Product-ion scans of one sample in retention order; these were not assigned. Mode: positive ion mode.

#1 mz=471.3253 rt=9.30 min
87.043:8 89.058:10 121.103:6 123.113:9 147.080:8 209.118:8 254.285:10 377.365:7 411.216:7 423.339:7 424.238:7 468.535:8 469.508:6 471.330:100

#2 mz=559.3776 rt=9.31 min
87.041:8 173.131:10 175.133:13 215.161:9 264.180:8 279.176:9 282.286:7 459.287:7 515.301:9 556.374:24 556.539:12 557.456:8 557.511:7 559.385:100

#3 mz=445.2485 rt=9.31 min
89.050:6 149.125:10 162.906:7 168.056:8 182.116:7 400.243:13 404.759:8 421.358:7 422.940:7 429.225:7 434.382:10 443.292:42 443.328:100 443.414:8

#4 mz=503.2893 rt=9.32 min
109.098:31 207.120:23 264.983:37 268.275:19 373.021:27 399.237:51 432.328:21 457.279:54 458.280:32 487.263:21 501.279:40 501.326:23 501.376:100 501.532:31

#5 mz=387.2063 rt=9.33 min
207.137:7 221.134:4 298.034:6 339.342:4 341.195:5 371.226:19 383.824:4 385.126:5 385.179:8 385.242:5 385.286:16 387.202:100

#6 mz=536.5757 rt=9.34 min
203.128:13 250.251:13 281.293:32 282.279:100 283.280:18 284.289:20 299.302:18 371.101:12 475.286:13 492.264:10 519.785:10 534.513:14 534.550:11 536.580:82

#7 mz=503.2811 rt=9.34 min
165.124:7 241.101:9 252.242:8 271.030:7 286.817:7 308.236:9 431.441:9 443.353:9 444.332:9 457.274:6 487.228:6 501.312:8 501.387:12 503.286:100

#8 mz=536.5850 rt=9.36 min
81.065:10 87.042:9 202.895:11 251.046:11 281.301:8 282.281:100 283.283:31 284.257:9 299.305:8 307.107:14 311.296:8 373.282:8 534.337:10 534.495:15

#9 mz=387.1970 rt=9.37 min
79.053:9 89.058:11 92.925:10 241.101:12 318.722:13 341.159:9 341.187:25 343.204:6 385.219:8 385.252:14 385.346:6 387.199:100

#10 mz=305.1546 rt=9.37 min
121.027:8 166.085:7 227.136:7 245.107:8 257.031:13 303.085:10 303.144:7 303.302:17 305.155:100

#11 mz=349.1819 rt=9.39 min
199.146:7 200.173:8 311.124:8 345.786:5 347.129:5 347.206:7 349.182:100

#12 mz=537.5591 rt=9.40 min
88.051:9 133.080:6 198.901:9 255.994:5 281.293:10 282.278:100 283.283:11 284.294:8 297.280:8 299.306:15 300.302:11 311.294:6 419.226:6 520.596:11

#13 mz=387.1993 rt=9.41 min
109.066:9 111.115:4 114.089:6 181.150:4 208.212:6 226.218:4 283.154:3 327.210:6 341.196:13 385.212:10 385.258:23 385.330:4 387.201:100

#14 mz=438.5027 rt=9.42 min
98.982:61 100.993:7 107.965:5 116.067:8 145.085:5 195.128:7 229.903:5 239.142:7 267.162:6 277.221:6 297.997:6 319.144:6 347.415:6 438.503:100

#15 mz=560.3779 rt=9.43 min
87.042:95 87.057:37 133.087:38 282.281:100 310.299:82 313.305:58 389.102:43 400.921:45 405.341:42 457.276:62 515.325:40 516.322:49 539.267:46 557.367:71

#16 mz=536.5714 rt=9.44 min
87.043:12 127.111:5 282.279:62 282.311:8 283.276:14 283.310:7 284.297:17 285.003:6 299.307:26 365.150:7 372.155:6 492.509:6 534.561:8 536.573:100

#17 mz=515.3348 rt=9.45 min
98.981:56 131.033:46 133.083:58 134.091:48 163.145:44 212.218:46 266.276:44 267.137:66 275.201:44 283.260:46 350.168:46 512.516:100 513.321:58 513.536:68

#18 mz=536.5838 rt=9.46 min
87.040:16 137.933:6 206.099:6 281.292:10 282.281:56 283.278:14 284.294:20 299.308:10 300.306:9 381.982:6 426.525:8 533.553:7 534.553:7 536.580:100

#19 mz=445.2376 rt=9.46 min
107.964:18 183.061:10 193.084:7 216.918:8 325.169:6 383.321:7 389.179:6 399.229:33 443.256:11 443.297:36 443.337:47 445.239:100

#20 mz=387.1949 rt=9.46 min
259.059:7 290.274:8 296.183:6 338.925:4 341.202:14 342.198:6 368.338:6 385.259:23 387.198:100

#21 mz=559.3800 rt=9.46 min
87.044:13 115.120:12 124.087:7 160.096:7 203.129:7 218.097:10 227.129:7 407.168:6 489.339:6 506.196:7 515.318:13 556.369:26 557.366:7 559.382:100

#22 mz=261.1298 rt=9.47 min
173.081:4 218.044:5 231.029:4 246.062:6 261.130:100

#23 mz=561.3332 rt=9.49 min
83.083:6 87.041:7 89.058:6 124.084:7 171.017:9 177.167:7 253.259:9 265.153:6 282.278:22 310.309:26 515.322:16 559.376:62 559.515:21 561.330:100

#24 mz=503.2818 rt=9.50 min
255.727:8 312.287:4 325.085:4 399.253:6 404.232:4 423.284:6 431.251:6 434.952:3 457.283:11 472.252:6 500.993:6 501.326:13 503.279:100

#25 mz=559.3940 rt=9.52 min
87.030:41 87.042:57 124.083:41 190.900:30 203.142:47 282.280:31 294.320:31 353.231:32 442.157:52 500.310:35 515.241:30 515.351:28 556.362:100 557.448:28

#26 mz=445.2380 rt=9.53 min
89.064:9 183.058:7 271.128:7 341.189:4 371.150:8 383.053:4 399.226:10 400.229:4 401.245:6 442.370:4 443.302:19 443.335:70 445.240:100

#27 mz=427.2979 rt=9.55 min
160.053:6 187.144:6 325.211:6 337.334:7 409.331:9 424.490:9 425.268:4 425.487:16 427.304:100

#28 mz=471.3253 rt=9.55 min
89.060:7 137.134:8 244.096:7 259.121:7 266.271:8 405.818:7 423.319:7 429.294:6 468.273:6 468.358:5 468.547:11 469.310:6 471.328:100

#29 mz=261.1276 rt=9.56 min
157.099:8 174.949:11 261.130:100

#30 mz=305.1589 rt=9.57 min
80.947:8 169.162:5 189.048:4 192.151:9 200.855:4 224.087:5 303.140:15 303.299:6 305.156:100

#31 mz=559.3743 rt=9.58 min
87.043:9 135.088:7 146.091:8 198.858:6 247.041:9 261.177:6 313.279:7 379.283:7 442.067:8 515.440:7 516.320:8 556.359:18 556.534:8 559.381:100

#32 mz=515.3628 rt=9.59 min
151.110:29 159.117:32 176.134:32 190.907:26 228.200:25 244.081:25 283.247:33 287.781:33 327.353:45 477.022:25 495.486:30 512.510:100 513.364:41 513.497:56

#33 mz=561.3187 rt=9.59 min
124.084:9 128.071:8 140.064:5 184.885:6 253.138:5 281.307:7 282.277:10 299.307:5 310.316:40 515.331:8 557.396:5 559.299:9 559.381:100 559.525:19

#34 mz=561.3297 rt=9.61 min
124.083:11 137.102:5 148.066:7 256.260:5 281.295:11 282.279:7 310.313:14 381.193:5 469.314:6 515.319:11 559.289:6 559.382:65 559.526:39 561.329:100

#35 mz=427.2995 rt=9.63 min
85.099:6 90.973:8 176.030:6 189.088:5 319.196:4 336.307:6 422.513:4 424.491:4 425.090:4 425.199:4 425.345:5 425.472:5 427.304:100

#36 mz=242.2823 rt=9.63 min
85.100:12 96.592:5 103.159:2 187.216:2 212.301:4 242.281:100

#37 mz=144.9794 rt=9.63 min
121.965:100 122.967:5 131.955:15 144.980:6

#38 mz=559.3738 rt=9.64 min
87.044:16 121.099:8 124.087:9 203.119:9 225.038:9 283.263:9 347.140:9 404.340:8 444.956:8 457.272:8 513.334:8 515.332:10 557.414:19 559.377:100

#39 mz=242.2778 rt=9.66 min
85.099:100 97.101:30 101.062:32 114.065:28 166.072:39

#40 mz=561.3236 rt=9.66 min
98.983:8 133.085:6 198.118:7 222.977:6 239.235:7 282.279:17 283.288:6 310.307:12 469.306:6 515.330:7 558.296:7 559.380:100 559.519:38 561.325:89

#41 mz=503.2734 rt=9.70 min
184.899:16 193.050:23 201.027:25 280.143:28 369.231:20 411.275:16 436.983:26 447.299:19 448.264:16 457.276:100 485.346:13 501.334:23

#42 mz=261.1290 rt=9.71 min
138.104:6 161.090:7 179.140:4 214.121:7 261.130:100

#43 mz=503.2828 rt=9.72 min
89.058:16 139.074:6 268.978:11 282.280:6 341.196:6 413.227:6 441.193:7 457.281:23 459.281:9 488.272:6 500.357:7 501.372:6 501.476:6 503.280:100

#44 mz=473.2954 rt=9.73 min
89.055:5 90.063:4 171.144:5 191.084:5 250.069:5 325.810:5 369.236:7 380.321:5 471.197:6 471.329:100

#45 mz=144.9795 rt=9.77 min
121.966:100 123.958:5 131.959:20 133.961:8 144.980:20

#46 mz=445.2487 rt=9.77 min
185.079:26 187.107:26 198.052:22 239.149:28 273.099:22 399.233:49 400.249:25 406.156:17 443.292:100 443.346:55

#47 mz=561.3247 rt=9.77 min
168.070:6 227.113:7 299.308:7 309.314:6 310.305:12 505.673:7 515.312:8 552.214:7 557.403:6 558.378:7 559.250:7 559.382:100 559.530:27 561.324:97

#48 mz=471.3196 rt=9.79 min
87.044:64 171.137:100 177.111:82 188.101:100 221.133:44 246.807:56 262.174:82 304.229:90 343.336:56 430.288:62 460.731:92 469.539:74

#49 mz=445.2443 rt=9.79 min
175.144:15 205.118:15 237.067:9 263.273:9 341.189:26 382.337:9 399.233:12 421.031:11 442.357:17 443.333:100

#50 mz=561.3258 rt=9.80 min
98.988:7 222.104:6 282.281:15 310.316:7 399.240:5 408.297:6 515.314:11 516.317:5 558.361:6 559.262:5 559.382:74 559.478:5 559.526:13 561.323:100

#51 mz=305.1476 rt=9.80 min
121.063:57 185.114:100 303.146:100

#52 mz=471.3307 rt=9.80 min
95.039:11 132.984:7 177.117:5 187.129:6 207.980:6 388.112:9 406.331:6 468.275:8 468.321:12 468.543:5 469.217:5 469.326:10 469.379:5 471.325:100

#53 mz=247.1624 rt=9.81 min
83.059:4 107.063:5 124.063:5 124.085:100 125.093:4 165.113:7 189.113:12 247.163:19

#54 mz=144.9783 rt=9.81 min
121.964:100 122.056:5 131.962:21 144.980:25

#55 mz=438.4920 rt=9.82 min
98.984:100 148.113:12 177.163:34 208.989:22 274.126:15 383.207:18 436.225:11 436.486:31

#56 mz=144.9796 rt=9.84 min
98.948:5 121.965:100 131.960:24 144.982:36

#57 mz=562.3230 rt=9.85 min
95.087:9 127.077:9 211.139:9 221.176:7 228.117:8 281.285:7 282.278:23 310.313:36 457.277:12 559.299:9 559.382:100 559.522:13 560.385:40 560.519:17

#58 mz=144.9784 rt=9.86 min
121.964:100 131.960:28 132.961:6 144.980:29

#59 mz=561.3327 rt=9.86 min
124.087:4 171.134:4 224.135:4 282.281:6 309.325:8 310.312:6 322.268:4 443.264:6 515.334:11 531.056:4 558.492:5 559.379:64 559.517:9 561.326:100

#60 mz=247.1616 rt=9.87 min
124.085:100 125.088:13 165.113:10 189.112:5

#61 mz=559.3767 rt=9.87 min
87.042:19 89.055:4 203.134:6 247.047:5 285.188:5 473.257:5 475.955:4 504.345:6 517.000:6 530.867:6 556.375:5 556.409:7 557.362:8 559.382:100

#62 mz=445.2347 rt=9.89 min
90.978:48 226.108:36 324.252:33 331.961:32 372.104:32 399.230:56 442.319:32 443.296:100 443.340:91

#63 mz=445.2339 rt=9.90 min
90.976:17 358.984:16 376.983:23 399.237:61 416.129:13 442.966:18 443.303:100 443.333:100

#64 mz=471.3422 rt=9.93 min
127.039:67 139.023:51 158.970:100 444.116:72 467.562:51 468.260:49 468.340:62 468.550:67

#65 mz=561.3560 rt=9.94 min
87.042:7 210.115:6 226.953:5 252.815:8 282.286:5 310.882:7 311.306:6 393.202:5 498.388:7 503.281:6 515.344:6 529.084:8 559.381:100 559.517:31

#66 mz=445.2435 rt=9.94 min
133.082:4 167.050:7 190.898:5 341.188:3 342.194:5 353.231:4 399.236:16 400.230:4 443.282:18 443.334:24 445.240:100

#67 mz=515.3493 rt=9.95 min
106.966:7 271.869:11 274.278:12 469.307:6 489.799:7 512.395:10 512.507:23 513.415:13 515.354:100

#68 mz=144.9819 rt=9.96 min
121.964:100 131.962:57 144.980:25

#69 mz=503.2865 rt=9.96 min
85.027:9 117.095:11 150.980:10 311.292:13 349.174:6 357.186:10 437.896:7 443.345:10 457.272:7 458.279:14 486.857:8 501.331:10 501.371:9 503.284:100

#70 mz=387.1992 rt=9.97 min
134.016:3 214.139:4 318.998:5 341.193:12 345.985:4 385.258:19 385.316:9 387.199:100

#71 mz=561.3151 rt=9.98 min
124.998:5 281.298:6 282.282:8 284.281:6 311.293:5 333.014:9 440.279:5 458.281:13 469.306:5 515.311:12 516.332:8 522.550:9 559.379:100 559.519:29

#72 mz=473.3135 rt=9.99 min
133.097:5 135.968:6 232.987:5 317.181:7 334.847:4 429.286:5 471.190:5 471.332:100 471.385:4

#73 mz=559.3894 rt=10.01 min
158.962:8 203.105:11 273.241:7 337.139:8 399.151:8 447.223:13 458.294:8 469.316:6 515.329:16 519.282:11 549.324:10 556.413:27 557.404:24 559.382:100

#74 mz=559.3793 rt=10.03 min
156.097:9 169.044:8 215.166:7 262.176:7 360.961:8 458.285:6 469.310:6 515.137:8 515.323:7 516.322:13 518.978:6 556.397:6 557.382:17 559.382:100

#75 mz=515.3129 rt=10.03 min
100.125:14 256.257:17 270.316:10 283.262:18 313.106:11 434.961:11 437.691:16 474.278:12 512.373:19 512.494:45 513.389:16 513.526:9 515.315:100

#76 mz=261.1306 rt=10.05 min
152.072:6 176.081:6 192.106:7 196.975:8 197.135:6 243.137:4 261.130:100

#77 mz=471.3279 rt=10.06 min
190.900:6 239.150:5 250.888:11 271.116:6 291.164:8 353.161:8 402.029:5 429.233:6 451.213:6 451.360:6 468.308:6 468.535:11 469.323:7 471.331:100

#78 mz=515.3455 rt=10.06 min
181.948:88 192.112:88 256.255:74 309.083:82 436.968:47 445.240:53 458.359:65 473.272:71 509.608:65 512.381:100 512.508:62 513.320:79 513.499:76

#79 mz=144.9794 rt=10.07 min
85.040:7 121.965:100 131.960:40 144.980:45

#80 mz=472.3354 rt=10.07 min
84.085:92 89.058:77 235.137:62 334.197:100 469.318:96

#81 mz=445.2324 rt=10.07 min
80.949:26 107.966:25 147.117:25 257.133:24 289.067:16 317.136:32 341.214:32 354.289:19 399.236:39 443.261:24 443.306:94 443.334:100

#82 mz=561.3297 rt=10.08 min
113.131:9 299.302:4 319.113:5 327.322:4 457.272:5 458.260:7 515.322:14 516.334:9 541.330:5 556.563:4 558.507:5 559.383:91 559.523:16 561.323:100

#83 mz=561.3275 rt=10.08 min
208.009:6 282.286:8 405.166:5 423.751:5 457.284:10 495.042:7 502.920:6 515.276:6 515.320:6 516.323:8 526.967:5 559.385:100 559.515:29 561.325:83

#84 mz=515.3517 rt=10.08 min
175.142:7 256.265:9 283.258:5 290.144:5 303.147:5 335.154:5 380.963:9 398.801:5 495.387:6 512.495:13 513.211:5 513.370:5 513.518:11 515.357:100

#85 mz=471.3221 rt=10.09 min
165.149:6 360.321:5 363.004:7 413.146:6 450.238:5 452.362:4 453.359:6 468.373:5 469.199:10 469.245:8 469.344:5 469.395:5 471.328:100

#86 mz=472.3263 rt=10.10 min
98.981:11 137.057:11 191.026:12 191.131:12 213.058:12 396.039:19 407.167:9 419.230:10 454.351:9 465.069:14 469.276:22 469.350:8 470.488:9 472.326:100

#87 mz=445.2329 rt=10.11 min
89.058:13 181.946:12 361.014:14 371.220:16 385.194:14 386.359:14 399.239:29 400.239:24 406.995:14 441.266:10 443.296:100 443.331:60

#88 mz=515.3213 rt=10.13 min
90.976:97 152.153:70 183.214:73 190.903:67 253.873:63 447.090:57 448.303:73 469.308:70 471.327:57 473.279:100 487.363:57 512.510:97

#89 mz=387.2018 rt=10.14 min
177.097:35 299.140:33 341.191:100 341.247:27 342.195:20 372.221:24 385.255:77 385.292:71

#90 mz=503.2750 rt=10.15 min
192.015:61 192.838:23 239.086:40 280.060:24 357.189:33 365.142:30 399.223:23 433.003:37 457.243:39 457.282:59 497.832:23 501.205:23 501.327:100 501.389:27

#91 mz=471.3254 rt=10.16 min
89.049:6 156.097:6 281.773:7 303.137:4 303.987:6 410.189:5 464.790:4 468.352:5 469.163:4 469.200:5 469.332:8 471.329:100

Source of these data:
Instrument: maXis
Study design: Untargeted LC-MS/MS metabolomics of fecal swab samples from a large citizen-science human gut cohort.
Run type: blank
Dataset: AmericanGut3K dataset
